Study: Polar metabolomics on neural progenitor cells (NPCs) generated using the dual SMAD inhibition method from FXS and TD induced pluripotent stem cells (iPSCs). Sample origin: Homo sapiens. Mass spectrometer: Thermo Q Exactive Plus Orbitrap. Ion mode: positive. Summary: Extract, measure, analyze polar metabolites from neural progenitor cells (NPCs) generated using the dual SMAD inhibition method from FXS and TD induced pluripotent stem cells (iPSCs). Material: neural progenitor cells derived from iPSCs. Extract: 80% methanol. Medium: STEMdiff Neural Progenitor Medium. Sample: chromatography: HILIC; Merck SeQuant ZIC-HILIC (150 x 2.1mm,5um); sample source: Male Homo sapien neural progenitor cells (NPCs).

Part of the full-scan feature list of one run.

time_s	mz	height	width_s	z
10	243.120	6.2e4	9	-
10	201.123	5.4e4	60	-
10	176.082	5.3e4	7	-
10	150.055	4.8e4	11	-
10	149.107	4.5e4	9	-
10	164.071	4.5e4	10	-
12	708.511	5.0e4	13	-
12	193.142	4.4e4	9	-
14	322.910	4.3e4	16	-
16	327.078	4.8e4	14	-
17	440.358	4.3e4	14	-
17	103.131	4.1e4	17	-
22	201.160	4.1e4	7	-
22	164.115	3.9e4	22	-
23	183.088	3.5e4	9	-
25	220.119	4.5e4	26	-
25	284.961	4.4e4	9	-
25	176.020	4.3e4	17	-
25	208.100	3.7e4	23	-
25	95.024	3.6e4	22	-
26	171.157	7.2e4	12	-
26	177.106	6.8e4	10	-
26	182.118	4.7e4	17	-
26	187.004	4.3e4	9	-
26	251.070	4.1e4	9	-
26	212.106	3.8e4	11	-
27	215.175	4.8e4	11	-
27	435.167	4.7e4	13	-
27	199.108	4.7e4	19	-
27	186.113	4.0e4	14	-
29	103.956	1.1e5	11	-
29	99.075	9.3e4	102	-
29	226.216	5.3e4	10	-
29	394.352	5.1e4	14	-
29	229.202	4.9e4	20	-
29	174.149	4.4e4	9	-
29	252.159	4.2e4	20	-
29	112.112	4.2e4	16	-
29	416.373	4.2e4	14	-
30	236.164	4.9e4	7	-
30	162.076	4.7e4	23	-
30	109.065	4.0e4	19	-
33	425.214	5.0e4	19	-
33	186.149	4.3e4	11	-
36	267.159	5.9e4	32	-
36	151.061	4.6e4	11	-
36	209.154	4.4e4	9	-
39	327.078	7.2e4	72	-
40	150.027	5.0e4	33	-
40	116.062	4.3e4	24	-
42	251.090	5.2e4	26	-
42	93.041	4.1e4	34	-
43	122.097	7.3e4	17	-
43	351.162	6.6e4	10	-
43	82.066	4.9e4	63	-
43	105.034	4.7e4	13	-
43	392.287	4.5e4	27	-
43	523.601	4.4e4	19	-
43	174.112	3.7e4	20	-
45	140.082	6.4e5	112	-
45	136.087	5.9e5	96	-
45	169.134	5.5e5	22	1
45	163.098	4.1e5	108	-
45	148.087	3.6e5	36	-
45	149.074	3.0e5	16	-
45	154.098	2.9e5	110	-
45	134.071	2.5e5	16	-
45	138.103	2.2e5	102	-
45	157.079	1.8e5	13	-
45	84.056	1.5e5	119	-
45	177.114	1.5e5	13	-
45	162.103	1.4e5	75	-
45	174.091	1.0e5	11	-
45	231.149	9.1e4	33	-
45	257.233	8.9e4	24	-
45	149.107	7.8e4	6	-
45	183.113	7.1e4	49	-
45	173.082	7.0e4	88	-
45	154.061	6.8e4	83	-
45	130.154	6.5e4	60	-
45	162.091	6.4e4	23	-
45	180.077	6.3e4	22	-
45	277.105	6.2e4	33	-
45	272.269	6.1e4	14	-
45	116.119	6.0e4	26	-
45	138.091	6.0e4	46	-
45	144.059	5.9e4	6	-
45	130.155	5.6e4	19	-
45	197.129	5.5e4	46	-
45	179.070	5.5e4	37	-
45	200.093	5.4e4	53	-
45	218.103	5.3e4	9	-
45	206.104	4.9e4	34	-
45	209.128	4.6e4	24	-
45	185.115	4.3e4	9	-
45	139.061	4.3e4	46	-
46	99.056	5.6e5	112	-
46	125.082	4.5e5	108	-
46	127.087	3.7e5	120	-
46	149.082	3.6e5	108	-
